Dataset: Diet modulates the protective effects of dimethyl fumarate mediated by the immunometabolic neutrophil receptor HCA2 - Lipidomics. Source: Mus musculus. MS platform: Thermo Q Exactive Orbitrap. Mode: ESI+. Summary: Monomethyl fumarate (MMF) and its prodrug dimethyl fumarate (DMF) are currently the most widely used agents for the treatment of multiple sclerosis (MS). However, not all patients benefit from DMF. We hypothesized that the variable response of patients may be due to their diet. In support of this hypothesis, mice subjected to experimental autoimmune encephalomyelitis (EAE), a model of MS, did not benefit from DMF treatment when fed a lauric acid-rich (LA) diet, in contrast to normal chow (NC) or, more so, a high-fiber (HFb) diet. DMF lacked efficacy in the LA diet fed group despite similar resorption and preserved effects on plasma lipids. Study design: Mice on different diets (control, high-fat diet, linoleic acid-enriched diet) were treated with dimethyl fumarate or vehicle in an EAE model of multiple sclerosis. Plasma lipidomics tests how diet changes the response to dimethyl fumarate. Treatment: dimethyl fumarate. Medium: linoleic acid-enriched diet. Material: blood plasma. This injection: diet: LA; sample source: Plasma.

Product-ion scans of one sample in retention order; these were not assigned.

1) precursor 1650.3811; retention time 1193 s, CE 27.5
823.6838 100
875.7170 74
849.6965 69
1462.9539 46
1046.1525 46
622.6200 42
1536.5334 39
567.0581 36
375.4327 33
161.4047 32

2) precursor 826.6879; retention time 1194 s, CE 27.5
91.9497 100
727.6026 34
535.6163 31
246.9737 30
658.8462 28
301.8084 26

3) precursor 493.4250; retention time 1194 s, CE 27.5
91.9487 100
91.9548 71
93.0373 52
95.0858 47
483.1950 39
81.0702 37
474.3250 35
136.8668 35
111.1172 34
71.0859 34

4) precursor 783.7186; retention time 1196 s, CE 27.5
184.0745 100
91.9523 91
95.0860 58
565.5079 51
566.5145 50
483.4337 43
85.1013 40
57.0705 37
109.1013 36
71.0859 35

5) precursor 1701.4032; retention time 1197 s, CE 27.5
873.7024 100
1251.7209 66
1512.9231 63
665.6664 63
545.7404 52
762.8825 51
471.3008 49
500.6320 49
264.8789 47
244.7799 43

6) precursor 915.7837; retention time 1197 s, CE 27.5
604.5376 100
91.9485 63
95.0859 52
91.9546 51
603.5374 43
636.0428 34
779.6752 34
251.1336 32
275.1964 30
406.0047 28

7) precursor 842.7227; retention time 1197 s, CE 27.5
91.9501 100
95.0862 32
457.6967 30
552.4385 28
75.8923 26

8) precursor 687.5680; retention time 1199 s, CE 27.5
319.2255 100
687.5703 64
91.9532 10
91.9479 5
275.2338 5
238.1130 5
319.1878 5
648.5642 4
261.9244 4
610.1234 4

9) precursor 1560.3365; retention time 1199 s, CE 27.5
823.6857 100
797.6729 26
570.7057 22
790.8341 21
508.6429 20
318.0924 19
247.8454 17
206.4433 17
207.4406 16
231.2336 15

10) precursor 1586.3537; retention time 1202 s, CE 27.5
850.7065 100
849.6965 87
824.6971 35
1497.5354 32
1275.3315 32
750.3026 31
823.6974 30
307.0941 23
248.5695 22
283.2170 21

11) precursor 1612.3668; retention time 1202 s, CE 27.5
875.7183 100
849.6971 87
1572.4427 34
514.7059 28
591.5179 27
264.8844 23
202.7046 22
197.7022 20
196.8965 19
153.0124 18

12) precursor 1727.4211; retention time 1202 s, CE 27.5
875.7114 100
901.7379 42
1058.7983 36
994.6743 34
444.0309 34
394.2794 30
282.8334 22
216.2420 19
160.6715 17

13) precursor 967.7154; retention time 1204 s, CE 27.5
91.9499 100
779.6472 32
355.1561 26
177.9644 24
294.1102 22
125.1210 21

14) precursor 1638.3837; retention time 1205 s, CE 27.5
1537.8375 100
876.7191 99
837.4683 91
933.9839 91
380.6573 79
225.9374 59
168.2447 54

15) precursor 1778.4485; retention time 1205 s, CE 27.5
926.7307 100
952.7455 81
925.7296 77
758.9893 76
977.0456 76
534.7886 70
685.7078 69
316.2761 57
226.7358 47
161.2281 46

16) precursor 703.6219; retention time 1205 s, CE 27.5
703.6285 100
91.9513 88
293.2106 26
589.6533 23
632.3586 22
225.7900 22
548.9584 21
66.0735 18
80.1119 18

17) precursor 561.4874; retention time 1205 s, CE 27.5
91.9502 100
81.0706 47
69.0704 46
137.1334 45
172.8577 40
95.0862 38
134.0963 36

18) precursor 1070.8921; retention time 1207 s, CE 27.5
1070.8989 100
91.9489 14
91.9538 13
171.1183 8
184.0735 8
242.9887 8
118.9887 8
262.0083 7

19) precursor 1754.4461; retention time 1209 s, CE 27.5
901.7294 100
875.7209 80
902.7354 58
876.7181 52
701.8132 20
711.1404 20
550.3943 19
391.6758 19
416.6190 19
224.7635 18

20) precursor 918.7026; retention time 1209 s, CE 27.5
91.9487 100
91.9549 61
700.5681 39
685.5216 35
87.9193 32

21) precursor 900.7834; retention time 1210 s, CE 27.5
91.9536 100
91.9474 51
81.0702 37
711.2559 30
116.0241 24

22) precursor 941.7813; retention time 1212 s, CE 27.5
941.7825 100
91.9492 18
741.6008 18
91.9551 13
659.5173 13
823.8599 10
601.3299 9
389.9875 8
117.0330 8
189.9740 8

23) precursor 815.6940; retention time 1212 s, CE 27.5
184.0737 100
91.9525 17
91.9473 8
176.7974 8
723.8321 7
79.9455 7

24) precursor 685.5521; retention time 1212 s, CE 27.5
317.2094 100
91.9514 96
685.5576 30
250.1053 27
184.8773 24

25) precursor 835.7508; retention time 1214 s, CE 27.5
59.0609 100
91.9513 42
655.4702 12
332.8996 11
82.9454 10
734.2310 10
396.6855 9
833.2217 9
515.4360 9
216.0883 9

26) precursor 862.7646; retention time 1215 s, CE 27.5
60.0813 100
60.0562 73
91.9533 66
91.9470 20
611.6891 13
682.1584 12
711.0247 11
713.1810 10
515.8384 10
88.9979 8

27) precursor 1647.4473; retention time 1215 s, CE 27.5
549.4952 100
495.4421 89
521.4607 81
575.5104 71
523.4707 69
801.6801 55
1603.8462 50
907.3147 47
359.0328 43
213.1647 36

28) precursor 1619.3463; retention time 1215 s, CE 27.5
800.6837 100
773.6636 97
799.6822 95
774.6710 57
375.4790 21
630.8956 20
264.2894 16
182.7756 16
348.5651 15
205.9505 15

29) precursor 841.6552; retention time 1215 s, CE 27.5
773.6654 100
517.4242 18
91.9538 16
495.4406 16
545.4531 9
523.4752 8
551.4984 8
90.9772 7
91.9475 7
95.0860 6

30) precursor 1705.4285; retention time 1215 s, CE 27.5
927.7446 100
928.7482 76
901.7316 51
902.7344 31
825.6920 19
648.0303 16
799.6799 15
312.5655 13
193.8697 13
196.8493 12

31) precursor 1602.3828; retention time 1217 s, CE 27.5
825.6972 100
826.7003 85
799.6808 65
851.7130 61
800.6842 54
852.7166 51
543.4406 18
773.6656 15
521.4566 13
774.6696 11

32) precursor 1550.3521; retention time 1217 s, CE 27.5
799.6816 100
800.6843 93
773.6655 56
774.6688 46
517.4247 15
495.4435 13
543.4407 8
518.4282 7
521.4568 6
571.4707 6

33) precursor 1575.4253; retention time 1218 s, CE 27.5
522.4635 100
523.4655 74
799.6805 74
496.4451 71
521.4589 66
495.4419 60
551.4993 49
825.6974 48
578.5257 45
524.4753 44

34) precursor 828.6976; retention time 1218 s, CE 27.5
828.7084 100
91.9539 22
91.9475 12
109.1017 9
524.4771 8
436.8926 8
71.0861 7
165.1001 7
247.2285 7
62.9779 6

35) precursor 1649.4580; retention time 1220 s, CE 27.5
575.5050 100
547.4736 80
549.4889 76
601.5205 73
521.4583 57
573.4894 47
576.5093 40
550.4921 37
548.4775 32
574.4939 27

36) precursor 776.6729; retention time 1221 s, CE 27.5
776.6726 100
91.9495 69
91.9558 13
560.3964 12
497.4533 12
576.4900 11
498.4523 11
520.4332 10
767.3769 10
488.8206 10

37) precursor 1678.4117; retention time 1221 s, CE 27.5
927.7427 100
901.7358 71
575.5043 39
576.5087 36
549.4883 35
602.5253 32
601.5236 26
550.4954 25
574.4928 23
547.4738 22

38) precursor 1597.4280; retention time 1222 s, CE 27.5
549.4897 100
521.4586 83
547.4737 79
495.4423 79
575.5052 71
523.4738 62
550.4929 50
576.5110 43
522.4625 38
548.4772 37

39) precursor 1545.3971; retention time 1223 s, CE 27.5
495.4431 100
521.4590 49
496.4453 47
577.5209 36
523.4741 35
551.5054 32
522.4625 27
549.4890 24
467.4120 24
578.5239 24

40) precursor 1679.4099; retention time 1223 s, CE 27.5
928.7451 100
927.7434 97
901.7335 38
902.7412 33
875.7136 20
597.4891 19
598.4918 17
575.5062 15
825.6978 14
876.7183 11

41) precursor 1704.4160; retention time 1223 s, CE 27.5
927.7411 100
953.7645 77
901.7282 56
601.5235 40
575.5071 30
602.5268 30
576.5103 27
825.6912 21
875.7149 18
577.5184 15

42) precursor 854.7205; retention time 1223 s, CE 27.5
854.7208 100
91.9490 47
91.9555 19
81.0701 9
572.4648 9
451.9377 8
264.0597 7

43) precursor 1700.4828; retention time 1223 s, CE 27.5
1490.3407 100
575.5010 99
662.7691 87
649.1572 80
322.0544 63
124.2481 38

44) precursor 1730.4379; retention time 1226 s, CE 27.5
927.7437 100
953.7554 49
901.7262 26
671.5096 18
825.6972 16
601.5225 15
567.4381 11
599.4998 11
649.8912 9
314.6327 8

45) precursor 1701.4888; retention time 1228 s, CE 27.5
575.5068 100
576.5103 47
549.4907 45
599.5093 44
602.5256 38
573.4931 37
601.5276 34
757.7219 33
577.5286 32
535.0417 31

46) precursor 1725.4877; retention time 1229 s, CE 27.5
1162.9761 100
1393.6058 97
582.1878 88
540.1108 79
367.9146 77
270.9149 64
145.6554 55

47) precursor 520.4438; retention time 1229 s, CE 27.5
95.0860 100
91.9533 80
81.0698 65
520.4450 53
457.4668 45
72.0145 41
255.7238 39
114.8884 39
91.9485 39
191.0760 37

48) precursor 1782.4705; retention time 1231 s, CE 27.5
927.7474 100
953.7557 49
877.7347 42
901.7353 21
1753.0502 17
1238.6796 16
649.5187 16
135.1167 14
577.5242 14
263.9187 12

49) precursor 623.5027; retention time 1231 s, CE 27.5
91.9539 100
95.0860 77
57.0704 71
81.0703 60
83.0860 49
71.0858 48
109.1017 41
79.0547 34
105.0699 30
91.0543 30

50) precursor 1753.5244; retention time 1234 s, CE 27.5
575.5076 100
339.2914 64
549.4924 54
599.5119 47
603.5391 39
311.2586 38
576.5040 30
601.5269 30
627.5353 28
573.4847 25

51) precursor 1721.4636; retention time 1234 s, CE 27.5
903.7471 100
904.7489 90
865.7283 61
878.7325 58
877.7365 54
929.7595 43
866.7404 36
839.7170 33
930.7612 31
840.7228 24

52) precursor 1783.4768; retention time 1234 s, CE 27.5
927.7500 100
928.7495 81
877.7328 55
901.7324 42
577.5178 38
718.1974 36
1099.5515 36
1740.2495 33
379.7779 32
371.7172 27

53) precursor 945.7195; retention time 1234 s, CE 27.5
877.7256 100
91.9484 26
91.9543 23
251.8889 16
654.6055 15
382.4370 14
261.8316 12
275.8755 11
67.0061 10

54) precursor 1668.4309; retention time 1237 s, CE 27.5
903.7433 100
904.7443 79
878.7419 35
1362.0178 22
429.8500 20
381.6971 18
604.0494 18
923.7879 17
221.4418 16
263.7673 13

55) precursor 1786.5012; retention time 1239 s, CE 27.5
929.7618 100
904.7430 35
879.7460 32
903.7408 26
647.5073 18
955.7684 15
930.7656 14
339.2917 8
649.5221 8
878.7331 8

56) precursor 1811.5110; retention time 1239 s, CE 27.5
929.7604 100
903.7441 80
930.7618 63
904.7428 48
979.7809 36
225.0434 35
239.0957 31
980.7875 25
647.4990 22
167.0552 16

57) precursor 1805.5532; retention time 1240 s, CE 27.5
339.2906 100
603.5356 79
265.2505 56
625.5343 45
599.5027 44
575.4998 40
654.9379 39
615.2878 38
311.1599 38
432.2455 36

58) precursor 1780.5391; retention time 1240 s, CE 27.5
853.7338 100
577.5245 95
339.2902 83
880.7484 81
896.9555 73
1744.8644 71
854.7319 66
759.0809 63
282.5363 57
135.1174 57

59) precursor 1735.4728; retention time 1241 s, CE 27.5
879.7450 100
904.7473 31
903.7435 24
905.7532 20
597.4890 16
575.5049 15
625.5174 12
930.7696 12
603.5349 11
854.7326 10

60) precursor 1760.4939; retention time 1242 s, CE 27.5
929.7613 100
930.7665 69
903.7478 30
853.7272 27
904.7520 25
879.7413 23
647.5021 17
854.7368 15
955.7807 14
880.7513 13
